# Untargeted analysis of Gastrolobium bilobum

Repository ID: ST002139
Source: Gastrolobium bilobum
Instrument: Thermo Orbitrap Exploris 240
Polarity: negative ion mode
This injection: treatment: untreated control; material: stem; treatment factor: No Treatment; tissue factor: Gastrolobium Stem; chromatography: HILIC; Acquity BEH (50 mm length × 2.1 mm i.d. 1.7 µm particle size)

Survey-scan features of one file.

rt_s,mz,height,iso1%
17,145.950,1.3e5,-
17,346.018,1.2e5,-
17,559.313,9.6e4,-
17,204.003,9.2e4,-
17,88.004,6.3e4,-
17,172.868,5.9e4,-
17,251.020,4.4e4,-
17,102.949,1.4e5,-
17,213.883,1.4e5,-
17,188.933,1.1e5,-
17,129.019,1.1e5,-
17,275.906,8.9e4,-
18,207.919,2.8e5,-
18,258.916,1.8e5,-
18,225.978,4.9e4,-
18,71.014,1.6e5,-
18,180.900,1.5e5,-
18,183.037,5.8e4,-
18,182.897,4.5e4,-
18,199.981,1.4e5,-
18,280.031,1.1e5,-
18,129.976,1.0e5,-
18,227.059,5.3e4,-
18,237.077,6.4e4,-
18,136.910,5.4e4,-
18,247.960,5.7e4,-
18,175.981,1.0e5,-
18,394.056,6.6e4,-
19,91.000,3.0e5,7
19,161.914,5.6e4,-
19,197.963,2.1e5,-
19,213.879,1.3e5,-
19,177.903,6.9e4,-
19,229.901,6.4e4,-
19,101.941,6.1e4,-
19,134.895,1.3e5,-
19,118.924,7.3e4,-
19,136.892,5.5e4,-
19,223.909,4.7e4,-
19,403.065,1.5e5,-
19,142.929,1.0e5,-
19,98.939,8.9e4,-
19,99.926,8.1e4,-
19,91.024,5.2e4,-
19,287.038,7.8e4,-
19,171.947,6.7e4,-
19,219.051,2.3e5,11
19,145.924,1.9e5,-
19,287.023,8.3e4,-
19,250.093,6.2e4,-
20,236.041,2.2e5,-
20,209.022,2.0e5,-
20,355.158,5.4e4,-
20,102.932,5.1e4,-
20,390.870,4.5e4,-
20,357.059,2.5e5,-
20,194.906,2.2e5,-
20,343.213,2.0e5,-
20,129.936,1.9e5,-
20,171.012,8.7e4,-
20,269.139,8.6e4,-
20,115.921,8.3e4,-
20,349.867,7.6e4,-
20,191.056,6.8e4,-
20,255.086,5.9e4,-
20,211.019,5.7e4,-
20,213.077,5.5e4,-
20,383.190,5.5e4,-
20,315.938,5.0e4,-
20,173.118,5.3e5,10
20,229.937,4.2e5,9
20,233.930,2.1e5,-
20,101.934,1.9e5,-
20,227.033,1.6e5,-
20,388.997,1.5e5,-
20,293.176,1.4e5,-
20,254.052,1.3e5,-
20,350.052,1.3e5,-
20,237.062,1.2e5,-
20,339.200,1.0e5,-
20,274.890,7.3e4,-
20,371.995,7.2e4,-
20,63.993,6.7e4,-
20,215.093,6.2e4,-
20,82.972,6.0e4,-
20,227.093,5.3e4,-
20,203.937,5.3e4,-
20,117.019,5.1e4,-
20,374.050,4.9e4,-
20,329.197,4.7e4,-
20,170.833,4.6e4,-
20,173.926,4.8e5,-
20,82.954,3.2e5,-
20,325.184,2.7e5,22
20,116.929,2.6e5,-
20,309.119,2.3e5,15
20,299.090,2.1e5,-
20,80.975,1.7e5,-
20,297.153,1.4e5,25
20,273.891,1.3e5,-
20,84.951,1.2e5,-
20,335.891,1.0e5,-
20,185.082,9.2e4,-
20,87.009,8.9e4,-
20,265.148,8.9e4,-
20,249.942,8.1e4,-
20,236.953,7.7e4,-
20,57.976,7.3e4,-
20,326.903,7.0e4,-
20,201.077,7.0e4,-
20,285.909,6.4e4,-
20,119.947,6.3e4,-
20,255.927,5.9e4,-
20,455.138,5.7e4,-
20,267.953,5.6e4,-
20,363.973,5.5e4,-
20,407.008,5.4e4,-
20,419.039,5.0e4,-
20,185.947,4.9e4,-
20,356.172,4.7e4,-
20,201.113,4.5e4,-
20,208.986,4.5e4,-
20,311.169,3.0e5,18
20,373.033,1.0e5,-
20,188.942,9.6e4,-
20,358.063,5.4e4,-
20,215.877,5.1e4,-
20,326.109,3.2e5,13
20,435.002,6.1e4,-
20,102.957,5.7e4,-
20,184.984,4.6e4,-
21,131.071,1.4e5,-
21,447.093,1.2e5,26
21,164.035,6.6e4,-
21,117.056,1.1e5,-
21,181.014,8.2e4,-
21,227.055,7.4e4,-
21,377.107,6.0e4,-
21,258.991,5.5e4,-
21,313.035,5.2e4,-
21,136.863,1.1e5,-
21,213.994,7.6e4,-
21,315.051,8.9e4,-
21,157.872,6.4e4,-
21,228.994,4.7e5,-
21,469.110,6.9e4,-
21,115.004,4.9e5,-
21,241.989,5.6e4,-
21,244.044,5.4e4,-
21,432.188,4.0e5,22
21,197.963,2.2e5,-
21,362.073,1.6e5,-
21,97.066,1.2e5,-
21,175.981,1.1e5,-
21,405.169,7.6e4,-
21,299.077,5.3e4,-
21,186.864,4.8e4,-
21,180.973,4.5e4,-
22,415.197,2.6e5,24
22,299.919,1.1e5,-
22,483.185,6.8e4,-
22,247.960,6.0e4,-
22,226.801,4.6e4,-
22,137.036,1.4e5,-
22,287.002,7.0e4,-
22,91.000,3.3e5,-
22,231.926,7.5e4,-
22,80.002,4.6e4,-
22,167.837,7.6e4,-
22,145.950,5.2e4,-
22,131.071,1.3e5,-
22,84.951,7.6e4,-
22,71.014,2.3e5,-
22,102.949,9.4e4,-
22,230.028,8.2e4,-
23,167.932,1.2e5,-
23,431.192,1.2e5,-
23,169.834,1.1e5,-
23,261.023,1.1e5,-
23,435.207,9.9e4,-
23,417.213,2.9e5,25
23,448.182,1.9e5,28
23,407.184,8.3e4,-
23,485.201,7.0e4,-
23,147.030,5.6e4,-
23,213.038,5.2e4,-
23,171.832,5.4e4,-
23,169.929,4.9e4,-
23,434.203,4.5e5,-
23,183.006,6.6e4,-
23,193.035,1.1e5,-
23,166.051,5.5e4,-
23,210.026,1.1e5,-
23,116.007,5.8e4,-
23,265.877,5.5e4,-
24,420.151,2.5e5,20
24,403.161,1.0e5,-
24,346.114,7.4e4,-
24,215.092,4.9e4,-
24,471.148,4.4e4,-
